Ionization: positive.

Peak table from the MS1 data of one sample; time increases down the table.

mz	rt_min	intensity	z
393.295	8.60	4.4e3	-
118.122	8.61	6.5e3	-
247.167	8.62	4.8e3	-
234.040	8.64	2.1e4	-
401.340	8.64	1.6e4	1
220.023	8.64	6.9e3	-
248.055	8.64	4.8e3	-
415.220	8.65	7.2e3	1
832.576	8.65	6.1e3	1
788.558	8.65	4.3e3	1
762.598	8.65	4.2e3	-
550.626	8.66	7.1e3	1
437.199	8.66	6.4e3	1
766.569	8.66	5.4e3	1
754.534	8.66	4.8e3	1
807.568	8.66	4.6e3	-
349.182	8.66	4.2e3	-
768.580	8.66	4.0e3	-
481.283	8.66	5.1e3	-
459.300	8.67	7.2e3	1
787.601	8.70	6.6e3	-
149.081	8.70	4.6e3	-
321.314	8.75	4.3e3	-
217.104	8.80	7.9e3	-
312.327	8.83	1.1e4	-
312.323	8.84	1.1e4	1
441.297	8.86	6.4e3	1
520.508	8.88	8.7e3	1
560.500	8.89	5.5e3	1
167.993	9.00	6.2e3	-
149.930	9.01	1.7e4	-
147.930	9.02	1.8e4	-
808.578	9.06	4.2e3	-
217.104	9.07	7.4e3	-
759.570	9.19	6.6e3	-
261.127	9.19	5.1e3	-
781.552	9.19	3.9e3	-
220.026	9.28	4.7e3	-
217.101	9.38	7.2e3	-
429.371	9.45	8.1e3	1
229.139	9.46	6.6e3	-
316.932	9.50	8.0e3	-
167.994	9.50	7.6e3	-
280.095	9.50	4.7e3	-
786.603	9.51	4.5e3	1
780.548	9.52	5.5e3	1
217.104	9.52	9.1e3	-
220.023	9.53	5.0e3	-
279.092	9.73	8.9e3	-
236.073	9.73	4.1e3	-
217.104	9.88	1.0e4	-
209.204	10.00	2.3e4	-
216.920	10.00	2.2e4	-
338.347	10.00	1.1e4	-
141.000	10.00	8.8e3	-
310.310	10.00	8.2e3	-
280.098	10.00	6.8e3	-
167.993	10.00	4.5e3	-
234.040	10.01	1.7e4	-
236.070	10.01	5.1e3	-
220.023	10.03	5.5e3	-
780.546	10.04	4.0e3	-
123.091	10.05	1.3e4	-
236.070	10.07	5.2e3	-
236.073	10.11	4.9e3	-
137.106	10.12	4.0e3	-
558.483	10.15	1.4e4	1
518.492	10.15	8.3e3	1
559.485	10.15	5.1e3	1
279.092	10.19	9.4e3	-
430.380	10.20	5.1e3	-
429.368	10.20	6.0e3	-
429.373	10.21	6.4e3	-
229.139	10.22	8.3e3	-
226.948	10.23	4.2e3	-
261.130	10.23	1.0e4	-
226.952	10.26	4.4e3	-
185.114	10.36	7.3e3	-
220.023	10.47	5.2e3	1
284.298	10.50	2.3e4	-
312.329	10.50	1.1e4	-
310.315	10.50	7.8e3	-
393.209	10.50	5.9e3	-
167.993	10.50	4.7e3	-
111.091	10.51	1.6e4	1
150.102	10.51	7.5e3	-
125.084	10.52	2.9e4	-
124.201	10.52	1.4e4	-
97.076	10.53	9.6e3	-
109.075	10.53	6.3e3	-
784.575	10.53	4.1e3	-
136.023	10.55	4.4e3	-
102.128	10.56	2.9e4	1
279.092	10.56	9.6e3	-
338.340	10.56	4.1e3	-
316.930	10.57	3.9e3	1
106.059	10.58	2.6e4	-
361.235	10.58	2.0e4	-
359.240	10.58	1.7e4	-
149.931	10.58	1.3e4	-
121.967	10.58	1.1e4	-
185.115	10.58	1.1e4	-
437.197	10.58	9.3e3	1
301.075	10.58	7.8e3	1
425.213	10.58	6.5e3	-
326.875	10.58	6.3e3	1
158.964	10.58	2.8e4	-
669.413	10.58	2.2e4	1
217.107	10.58	1.8e4	-
463.219	10.58	1.8e4	-
421.208	10.58	1.7e4	-
138.102	10.58	1.0e4	-
441.237	10.58	9.9e3	-
713.442	10.58	9.3e3	-
532.382	10.58	7.7e3	-
189.113	10.58	7.7e3	-
447.902	10.58	6.2e3	-
162.101	10.58	5.4e3	-
204.124	10.58	5.3e3	-
177.114	10.58	5.3e3	-
191.129	10.58	4.8e3	-
100.111	10.58	4.2e3	-
148.087	10.59	1.4e4	-
576.410	10.59	9.1e3	-
620.433	10.59	7.8e3	-
110.071	10.59	7.4e3	-
207.123	10.59	5.1e3	-
610.185	10.59	5.0e3	-
664.458	10.59	4.9e3	-
213.111	10.59	4.4e3	-
190.107	10.59	4.2e3	-
900.567	10.59	3.1e4	-
808.867	10.59	2.8e4	-
825.554	10.59	2.7e4	-
741.554	10.59	1.8e4	-
860.607	10.59	1.4e4	-
309.089	10.59	1.2e4	-
918.537	10.59	9.2e3	-
723.494	10.60	2.9e4	-
830.558	10.60	2.5e4	-
912.520	10.60	2.2e4	-
818.595	10.60	2.1e4	1
816.581	10.60	2.0e4	-
828.549	10.60	1.6e4	-
728.518	10.60	1.5e4	-
328.897	10.60	1.3e4	-
896.542	10.60	1.3e4	-
749.508	10.60	1.2e4	-
858.588	10.60	9.2e3	-
854.563	10.60	4.8e3	-
198.940	10.60	3.4e4	-
474.833	10.60	3.4e4	-
757.536	10.60	3.0e4	-
764.541	10.60	2.5e4	-
362.236	10.60	2.5e4	1
870.546	10.60	2.3e4	-
765.543	10.60	2.3e4	2
842.522	10.60	2.1e4	-
494.808	10.60	2.1e4	-
838.624	10.60	1.8e4	-
458.850	10.60	1.7e4	-
806.076	10.60	1.6e4	1
594.487	10.60	1.6e4	1
385.900	10.60	1.5e4	-
751.045	10.60	1.4e4	-
456.757	10.60	1.4e4	2
416.780	10.60	1.3e4	-
822.635	10.60	1.3e4	-
772.060	10.60	1.2e4	-
218.911	10.60	1.1e4	-
529.724	10.60	1.0e4	-
346.259	10.60	9.1e3	-
240.965	10.60	8.9e3	-
817.575	10.60	8.9e3	-
223.990	10.60	8.8e3	-
199.951	10.60	7.7e3	-
399.977	10.60	5.9e3	-
829.531	10.60	5.4e3	-
750.535	10.61	3.1e4	1
752.555	10.61	3.0e4	-
706.538	10.61	2.8e4	-
463.739	10.61	2.7e4	-
548.409	10.61	2.7e4	1
372.271	10.61	2.6e4	2
410.760	10.61	2.5e4	2
404.785	10.61	2.4e4	2
797.618	10.61	2.4e4	-
273.917	10.61	2.2e4	-
426.320	10.61	2.2e4	1
795.618	10.61	2.1e4	-
405.787	10.61	1.9e4	2
403.772	10.61	1.9e4	-
381.741	10.61	1.8e4	1
343.193	10.61	1.8e4	-
339.221	10.61	1.7e4	-
731.600	10.61	1.7e4	-
378.768	10.61	1.6e4	-
743.584	10.61	1.5e4	-
702.541	10.61	1.5e4	-
364.259	10.61	1.5e4	-
689.555	10.61	1.3e4	-
395.757	10.61	1.3e4	2
476.312	10.61	1.3e4	-
391.277	10.61	1.2e4	-
331.842	10.61	1.2e4	-
426.815	10.61	1.2e4	2
417.793	10.61	1.1e4	2
385.281	10.61	1.1e4	-
490.815	10.61	1.0e4	-
473.736	10.61	1.0e4	-
361.272	10.61	9.7e3	-
450.740	10.61	9.7e3	-
800.620	10.61	9.6e3	-
464.348	10.61	9.2e3	-
717.574	10.61	8.7e3	-
700.527	10.61	7.9e3	-
476.746	10.61	7.9e3	-
345.209	10.61	7.5e3	-
423.766	10.61	7.4e3	-
799.670	10.61	7.4e3	-
382.248	10.61	7.1e3	-
457.756	10.61	7.1e3	-
417.291	10.61	6.7e3	-
639.280	10.61	6.5e3	-
377.760	10.61	6.4e3	-
544.334	10.61	6.3e3	-
564.403	10.61	6.1e3	-
522.386	10.61	6.0e3	-
360.844	10.61	5.8e3	-
475.215	10.61	5.8e3	-
537.704	10.61	4.6e3	-
854.708	10.61	4.4e3	-
386.760	10.61	2.2e4	-
577.519	10.61	2.1e4	1
100.957	10.61	2.1e4	-
603.533	10.61	1.9e4	1
472.736	10.61	1.5e4	2
288.920	10.61	1.3e4	-
815.686	10.61	1.2e4	-
575.502	10.61	1.2e4	1
335.167	10.61	1.1e4	-
753.537	10.61	9.7e3	-
601.519	10.61	8.1e3	-
265.900	10.61	7.1e3	-
625.520	10.61	6.9e3	-
370.750	10.61	6.6e3	-
295.171	10.61	6.1e3	-
629.543	10.61	6.0e3	-
599.496	10.61	5.6e3	-
293.683	10.61	4.4e3	-
247.891	10.62	2.8e4	-
407.757	10.62	2.0e4	2
124.956	10.62	1.7e4	-
627.532	10.62	1.6e4	1
299.887	10.62	1.2e4	-
347.817	10.62	1.1e4	-
394.750	10.62	9.2e3	-
420.765	10.62	8.4e3	-
173.929	10.62	6.1e3	-
599.505	10.62	5.2e3	-
494.236	10.62	4.5e3	-
165.987	10.62	3.3e4	-
163.990	10.62	2.3e4	-
369.351	10.62	1.6e4	1
167.985	10.62	9.6e3	-
303.882	10.62	9.3e3	-
605.553	10.62	7.7e3	-
463.264	10.62	5.5e3	-
135.993	10.62	4.4e3	-
225.911	10.63	2.2e4	-
182.961	10.63	1.2e4	-
944.406	10.63	8.5e3	-
156.985	10.63	7.5e3	-
223.987	10.63	6.5e3	-
108.961	10.63	5.7e3	-
946.401	10.63	5.1e3	-
131.931	10.63	2.8e4	-
241.884	10.63	2.8e4	-
174.954	10.63	2.5e4	-
90.508	10.63	2.4e4	-
111.983	10.63	1.6e4	-
133.927	10.63	1.3e4	-
238.943	10.63	1.0e4	-
91.505	10.63	9.6e3	-
99.513	10.63	9.1e3	-
197.916	10.63	8.9e3	-
184.985	10.63	4.6e3	-
189.113	10.63	4.6e3	-
115.963	10.64	1.7e4	-
258.887	10.64	1.2e4	-
125.084	10.64	1.2e4	-
278.891	10.64	1.1e4	-
163.098	10.64	8.9e3	-
231.904	10.64	6.8e3	-
117.959	10.64	5.7e3	-
201.974	10.64	5.3e3	-
166.099	10.64	4.5e3	-
184.002	10.64	1.8e4	-
118.065	10.64	1.3e4	-
186.956	10.64	8.8e3	-
165.113	10.64	8.6e3	-
149.082	10.64	6.1e3	-
296.860	10.64	3.9e3	-
69.994	10.64	3.9e3	-
81.521	10.65	3.0e4	-
68.994	10.65	1.2e4	-
98.513	10.65	8.7e3	-
169.977	10.66	2.9e4	-
61.008	10.66	9.7e3	-
215.924	10.66	4.8e3	-
256.951	10.66	4.5e3	-
280.887	10.66	4.5e3	-
156.041	10.66	7.6e3	-
209.944	10.66	4.0e3	-
239.966	10.67	1.4e4	-
262.919	10.67	4.1e3	-
136.463	10.67	4.7e3	-
112.957	10.68	2.5e4	-
247.894	10.68	1.8e4	-
275.888	10.68	1.5e4	-
149.956	10.68	7.5e3	-
82.014	10.68	7.3e3	-
231.907	10.68	6.2e3	-
219.899	10.68	3.0e4	-
392.815	10.68	1.2e4	1
89.941	10.68	4.7e3	-
189.962	10.69	5.4e3	-
73.532	10.69	4.4e3	-
56.967	10.69	4.2e3	-
265.900	10.69	4.1e3	-
167.013	10.69	2.3e4	-
260.925	10.69	2.2e4	-
123.040	10.69	1.5e4	-
272.936	10.69	7.6e3	-
244.946	10.69	5.0e3	-
325.870	10.69	3.9e3	-
176.971	10.70	8.0e3	-
257.975	10.70	4.1e3	-
297.876	10.71	8.9e3	-
273.955	10.71	6.0e3	-
257.979	10.71	4.1e3	-
165.047	10.71	4.3e3	-
208.944	10.72	3.3e4	-
171.992	10.72	1.6e4	-
272.933	10.72	7.6e3	-
148.976	10.72	6.2e3	-
168.024	10.73	4.2e3	-
236.939	10.74	9.8e3	-
231.904	10.74	4.8e3	-
273.951	10.75	5.3e3	-
302.926	10.77	7.3e3	-
218.977	10.79	1.2e4	-
115.979	10.82	5.1e3	-
218.974	10.82	1.2e4	-
276.895	10.86	9.6e3	-
318.899	10.86	8.1e3	-
199.976	10.88	4.1e3	-
155.990	10.90	4.4e3	-
277.870	10.90	4.0e3	-
145.956	10.91	5.6e3	-
261.898	10.91	4.8e3	-
334.870	10.92	6.4e3	-
218.974	10.92	1.1e4	-
166.470	10.94	4.3e3	-
111.971	10.94	1.1e4	-
155.991	10.94	4.3e3	-
336.909	10.94	4.1e3	-
287.888	10.95	1.8e4	-
273.951	10.95	7.2e3	-
234.946	10.96	7.0e3	-
259.895	10.97	8.3e3	-
111.969	10.99	1.1e4	-
219.899	10.99	6.1e3	-
155.980	10.99	4.2e3	-
142.971	11.00	1.2e4	-
261.898	11.00	4.8e3	-
88.953	11.00	2.0e4	-
77.038	11.00	1.1e4	-
280.098	11.00	9.0e3	-
350.837	11.00	8.8e3	-
131.085	11.00	8.3e3	-
100.113	11.00	7.8e3	-
220.875	11.00	6.7e3	-
200.996	11.01	1.1e4	-
307.904	11.01	5.1e3	-
323.879	11.01	4.8e3	-
236.942	11.03	7.6e3	-
195.960	11.04	5.2e3	-
142.082	11.05	8.5e3	-
295.880	11.08	3.9e3	-
142.964	11.09	1.2e4	-
155.976	11.09	4.5e3	-
261.898	11.10	4.6e3	-
236.070	11.10	2.2e4	-
219.896	11.11	5.4e3	-
218.977	11.11	6.4e3	-
236.073	11.12	2.3e4	-
305.900	11.12	4.7e3	-
219.899	11.14	5.4e3	-
355.040	11.15	4.2e3	-
